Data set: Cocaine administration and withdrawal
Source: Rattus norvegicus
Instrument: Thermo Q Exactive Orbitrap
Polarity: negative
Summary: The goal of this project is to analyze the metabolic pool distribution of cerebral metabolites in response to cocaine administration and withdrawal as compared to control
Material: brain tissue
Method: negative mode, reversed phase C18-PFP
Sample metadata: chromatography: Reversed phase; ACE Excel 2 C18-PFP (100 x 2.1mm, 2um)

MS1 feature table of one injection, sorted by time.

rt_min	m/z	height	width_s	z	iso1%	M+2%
0.55	233.0	9.5e4	2	1	9	7
0.58	171.0	5.1e5	2	1	5	3
0.58	268.9	4.0e5	2	1	4	-
0.58	117.0	2.8e5	2	1	5	1
0.58	366.7	2.6e5	2	1	6	-
0.58	133.0	2.2e5	2	1	7	-
0.58	259.0	2.1e5	3	1	11	7
0.58	356.9	1.7e5	2	-	-	-
0.58	147.1	1.6e5	3	-	-	-
0.58	454.7	9.4e4	2	-	-	-
0.58	343.0	9.0e4	2	-	-	-
0.58	115.0	7.6e4	2	1	7	-
0.58	431.0	7.2e4	3	-	-	-
0.58	464.6	6.1e4	2	-	-	-
0.58	440.8	6.0e4	3	-	-	-
0.59	96.9	7.1e5	2	1	0	5
0.59	144.9	6.5e5	2	-	-	-
0.59	292.9	3.2e5	2	1	1	-
0.59	300.1	2.8e5	2	1	13	-
0.59	101.0	2.4e5	2	-	-	-
0.59	397.9	2.1e5	2	1	29	-
0.59	174.1	1.0e5	2	-	-	-
0.59	495.7	9.1e4	2	1	17	-
0.59	87.0	7.0e4	3	-	-	-
0.59	243.0	6.8e4	2	-	-	-
0.59	471.9	6.7e4	2	-	-	-
0.59	131.0	5.0e4	2	-	-	-
0.60	188.1	8.5e4	2	-	-	-
0.60	335.8	7.1e4	2	-	-	-
0.60	475.8	4.9e4	2	-	-	-
0.60	238.0	1.7e5	2	1	5	-
0.60	518.9	8.7e4	4	1	37	-
0.60	378.9	5.1e4	1	-	-	-
0.61	333.1	2.2e6	2	1	11	3
0.61	146.0	1.3e6	2	-	-	-
0.61	244.0	7.5e5	2	-	-	-
0.61	140.0	5.4e5	2	1	3	-
0.61	258.0	3.0e5	2	-	-	-
0.61	565.1	1.5e5	2	1	19	-
0.61	561.9	1.1e5	2	-	-	-
0.61	281.0	1.0e5	2	1	28	-
0.61	102.1	1.0e5	2	1	13	-
0.61	604.9	9.3e4	2	-	-	-
0.61	426.9	8.7e4	2	1	14	-
0.61	421.0	8.6e4	2	1	27	-
0.61	280.1	8.5e4	2	-	-	-
0.61	745.0	8.0e4	2	1	28	26
0.61	128.1	6.4e4	2	-	-	-
0.61	604.1	6.3e4	1	-	-	-
0.61	132.0	6.3e4	2	-	-	-
0.61	157.0	5.8e4	2	-	-	-
0.61	506.0	5.6e4	2	-	-	-
0.61	647.1	5.1e4	2	-	-	-
0.61	241.1	4.6e4	2	1	21	-
0.61	843.8	4.5e4	2	-	-	-
0.62	469.9	2.2e5	2	1	11	-
0.62	323.1	1.5e5	2	-	-	-
0.62	463.9	1.3e5	2	-	-	-
0.62	329.0	1.2e5	2	-	-	-
0.62	287.0	8.6e4	2	-	-	-
0.62	656.8	6.3e4	2	-	-	-
0.62	358.9	6.2e4	2	-	-	-
0.62	548.0	5.4e4	2	1	14	-
0.62	195.0	1.3e6	2	1	7	1
0.62	218.0	2.4e5	2	-	-	-
0.62	165.1	2.3e5	2	-	-	-
0.62	220.1	8.2e4	1	-	-	-
0.63	606.1	3.2e5	2	1	22	7
0.63	135.0	1.8e5	2	-	-	-
0.64	628.1	6.1e4	2	-	-	-
0.64	245.0	1.4e5	2	1	13	12
0.64	104.0	9.9e4	2	-	-	-
0.64	236.1	8.2e4	2	-	-	-
0.64	131.1	7.6e4	2	-	-	-
0.64	229.0	7.1e4	2	1	25	-
0.64	451.1	5.4e4	2	-	-	-
0.64	224.0	5.2e4	4	-	-	-
0.64	361.0	4.9e4	4	1	38	-
0.64	208.1	4.7e4	2	-	-	-
0.65	214.0	8.4e5	2	1	11	-
0.65	124.0	4.4e5	3	1	8	8
0.65	266.9	9.6e4	2	-	-	-
0.65	88.1	8.3e4	2	-	-	-
0.65	183.0	5.9e4	3	-	-	-
0.65	250.9	4.7e4	5	-	-	-
0.65	282.9	4.7e4	2	-	-	-
0.65	389.0	4.6e4	3	-	-	-
0.66	145.0	7.5e5	3	-	-	-
0.66	318.0	1.2e5	2	-	-	-
0.66	305.1	1.2e5	2	1	28	29
0.66	400.2	8.8e4	3	-	-	-
0.66	304.0	7.0e4	3	-	-	-
0.66	311.1	5.4e4	3	1	29	-
0.66	284.0	4.7e4	3	-	-	-
0.66	325.0	2.9e5	3	1	18	11
0.66	332.1	2.5e5	2	-	-	-
0.66	118.0	2.3e5	3	-	-	-
0.66	393.9	1.3e5	2	1	32	16
0.66	298.0	1.2e5	3	1	30	-
0.66	400.9	9.5e4	3	1	31	-
